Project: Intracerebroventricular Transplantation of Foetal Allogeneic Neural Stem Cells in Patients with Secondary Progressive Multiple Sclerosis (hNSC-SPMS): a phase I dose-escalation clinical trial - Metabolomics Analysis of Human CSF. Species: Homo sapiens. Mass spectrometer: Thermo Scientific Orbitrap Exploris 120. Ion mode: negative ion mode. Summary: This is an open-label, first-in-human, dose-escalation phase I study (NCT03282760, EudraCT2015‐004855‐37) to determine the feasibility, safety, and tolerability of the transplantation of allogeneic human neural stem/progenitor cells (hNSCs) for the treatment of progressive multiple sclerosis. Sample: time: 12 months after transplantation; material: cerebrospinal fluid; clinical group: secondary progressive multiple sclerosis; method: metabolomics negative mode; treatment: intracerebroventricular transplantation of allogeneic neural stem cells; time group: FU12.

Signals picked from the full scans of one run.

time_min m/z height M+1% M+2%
3.11 745.1177 1.8e5 - -
3.11 388.2988 1.1e5 - -
3.11 421.0947 1.0e5 - -
3.11 781.0939 8.7e4 66 89
3.11 611.3834 8.5e4 - -
3.12 311.1687 9.3e5 - -
3.12 385.1180 4.5e5 36 24
3.12 519.3907 4.3e5 33 -
3.12 522.1373 3.5e5 - -
3.12 473.3851 2.2e5 33 -
3.12 301.0233 1.5e5 - -
3.12 412.3433 1.4e5 - -
3.12 425.1853 1.4e5 - -
3.12 467.2866 1.2e5 - -
3.12 366.2224 1.2e5 - -
3.12 329.2883 8.9e4 - -
3.12 207.1058 8.0e4 - -
3.12 299.0264 9.2e5 - -
3.12 224.0279 8.5e5 - -
3.12 374.0440 5.5e5 - -
3.12 371.0659 4.3e5 25 17
3.12 817.5794 2.8e5 - -
3.12 598.1305 2.7e5 - -
3.12 300.0256 2.3e5 - -
3.12 241.0389 1.8e5 - -
3.12 505.1057 1.8e5 - -
3.12 505.0516 1.8e5 - -
3.12 593.3731 1.7e5 - -
3.12 449.2945 1.4e5 - -
3.12 830.5921 1.3e5 - -
3.12 103.0401 1.2e5 - -
3.12 463.0958 1.1e5 - -
3.12 481.0615 1.1e5 - -
3.12 868.1873 8.7e4 - -
3.12 701.5941 8.4e4 - -
3.12 465.3072 8.1e4 - -
3.12 617.4823 8.1e4 - -
3.12 491.0902 7.7e4 - -
3.12 392.3174 7.6e4 - -
3.12 143.0714 6.7e4 - -
3.13 491.3588 1.8e5 - -
3.13 467.3146 1.3e5 - -
3.13 870.1652 8.7e4 - -
3.13 222.1248 6.8e4 - -
3.13 551.1299 6.6e5 44 31
3.13 375.0420 4.0e5 20 -
3.13 389.0403 2.4e5 - -
3.13 519.1036 2.1e5 39 -
3.13 447.0641 1.8e5 - -
3.13 465.0730 9.7e4 - -
3.13 298.1564 9.0e4 - -
3.13 507.0852 6.9e4 - -
3.14 614.1254 5.2e5 53 33
3.14 591.0999 4.2e5 29 -
3.14 521.1009 2.9e5 36 -
3.14 871.1427 1.5e5 68 68
3.14 253.2173 1.1e5 - -
3.14 793.5794 1.0e5 - -
3.14 831.5945 8.0e4 - -
3.14 179.0350 7.3e4 - -
3.14 903.5241 6.4e4 - -
3.14 588.3419 6.3e4 - -
3.14 599.5254 1.0e5 - -
3.14 801.0674 9.9e4 - -
3.14 163.0399 9.0e4 - -
3.14 875.1429 8.2e4 - -
3.14 146.0346 7.2e4 - -
3.14 595.1018 1.1e6 52 34
3.14 658.0974 2.3e5 34 26
3.14 635.0723 1.8e5 - -
3.14 323.2204 1.4e5 - -
3.14 799.0688 1.1e5 - -
3.14 721.1278 1.1e5 58 80
3.14 485.2711 1.1e5 - -
3.14 425.0710 9.3e4 - -
3.14 161.0218 6.8e4 - -
3.14 783.0741 6.6e4 - -
3.14 173.0456 6.6e4 - -
3.15 631.0784 1.1e6 40 65
3.15 159.9393 7.8e5 - -
3.15 729.6254 5.5e5 52 14
3.15 337.2361 3.7e5 19 -
3.15 275.0543 3.1e5 - -
3.15 561.4376 3.1e5 26 -
3.15 301.2385 2.7e5 - -
3.15 536.3809 2.6e5 - -
3.15 495.3177 2.4e5 - -
3.15 717.3565 1.6e5 65 36
3.15 93.0206 1.3e5 - -
3.15 180.0336 1.2e5 - -
3.15 533.4552 1.1e5 - -
3.15 525.1120 9.6e4 - -
3.15 421.1484 8.7e4 - -
3.15 313.1915 8.4e4 - -
3.15 197.0223 7.4e4 - -
3.15 249.0780 7.0e4 - -
3.15 130.9573 6.3e4 - -
3.15 511.4733 8.5e5 43 -
3.15 417.3406 7.1e5 26 -
3.15 165.0194 1.5e5 - -
3.15 161.9136 1.3e5 - -
3.15 867.1867 1.0e5 - -
3.15 419.1513 1.0e5 - -
3.15 291.2096 9.6e4 - -
3.15 342.1775 7.7e4 - -
3.15 115.0401 6.8e4 - -
3.16 793.3745 8.9e4 - -
3.16 613.5596 8.2e4 - -
3.16 115.0037 8.1e4 - -
3.16 734.0956 9.2e5 63 38
3.16 339.1999 4.9e5 - -
3.16 927.3397 4.4e5 71 49
3.16 583.1371 1.8e5 - -
3.16 311.2956 1.8e5 - -
3.16 792.0333 1.4e5 98 -
3.16 881.0829 1.2e5 - -
3.16 882.0832 1.1e5 67 -
3.16 312.2990 8.0e4 - -
3.17 731.1210 1.0e6 56 43
3.17 717.1052 6.0e5 58 36
3.17 789.0355 4.2e5 62 56
3.17 676.0945 9.3e4 - -
3.17 133.9917 6.4e4 - -
3.17 129.0557 1.2e5 - -
3.17 241.2173 8.0e4 - -
3.18 242.1761 3.3e5 - -
3.18 157.1234 1.3e5 - -
3.18 343.1710 2.4e5 - -
3.18 954.1232 1.5e5 - -
3.18 778.5592 7.9e4 - -
3.18 163.0401 7.4e4 - -
3.18 595.1561 1.1e6 48 25
3.18 445.0847 9.0e5 30 25
3.18 581.1404 5.1e5 48 -
3.19 575.1051 3.5e5 33 -
3.19 598.1307 3.1e5 47 31
3.19 817.3908 1.9e5 65 -
3.19 517.1522 8.3e4 - -
3.19 317.2253 1.8e5 - -
3.19 955.1212 1.1e5 - -
3.19 372.0654 1.0e5 - -
3.19 327.2540 9.8e4 - -
3.19 319.2223 8.2e4 - -
3.19 218.8521 6.4e4 - -
3.20 929.1328 7.4e5 75 94
3.20 498.0927 6.2e5 - -
3.20 377.2365 5.2e5 19 -
3.20 341.1740 5.2e5 - -
3.20 745.1184 4.5e5 76 42
3.20 595.1018 3.8e5 51 -
3.20 68.9958 3.7e5 - -
3.20 781.0945 2.9e5 - -
3.20 363.2517 2.5e5 - -
3.20 783.0925 2.4e5 52 39
3.20 755.6409 2.1e5 52 -
3.20 804.1061 1.7e5 - -
3.20 443.3563 1.7e5 28 -
3.20 956.1510 1.4e5 85 71
3.20 587.4534 1.3e5 29 -
3.20 521.3338 1.3e5 - -
3.20 563.5046 1.1e5 - -
3.20 293.1793 1.1e5 - -
3.20 743.3720 1.1e5 65 -
3.20 893.1561 8.2e5 84 70
3.20 782.0950 2.4e5 - -
3.20 351.2028 2.1e5 - -
3.20 655.0683 1.4e5 56 40
3.20 808.1141 1.0e5 - -
3.21 804.5743 7.4e4 - -
3.21 255.0878 6.7e4 - -
3.21 159.0663 6.5e4 - -
3.22 631.0785 1.0e6 54 66
3.22 655.1230 6.0e5 55 31
3.22 221.1214 5.6e5 - -
3.22 641.1071 2.2e5 52 31
3.22 375.0421 1.5e5 - -
3.22 337.3114 1.4e5 - -
3.22 658.0975 1.2e5 - -
3.22 393.2961 9.7e4 - -
3.22 339.3268 6.9e4 - -
3.22 373.0452 8.2e5 - -
3.22 365.2185 6.5e5 - -
3.22 857.0929 4.1e5 74 104
3.22 89.0244 3.9e5 - -
3.22 535.4026 8.9e4 - -
3.22 806.1045 8.6e4 - -
3.22 884.1120 6.4e4 - -
3.23 141.0169 7.5e5 - -
3.23 159.9393 7.0e5 - -
3.23 126.9050 6.2e5 - -
3.23 305.1974 4.5e5 18 -
3.23 871.1441 1.3e5 64 89
3.23 240.0772 8.9e4 - -
3.23 817.1579 8.8e4 - -
3.23 474.3877 6.5e4 - -
3.23 875.1429 8.6e4 42 -
3.23 128.0353 7.5e4 - -
3.23 121.0295 7.4e4 - -
3.23 594.3754 6.8e4 - -
3.23 132.9002 1.4e5 - -
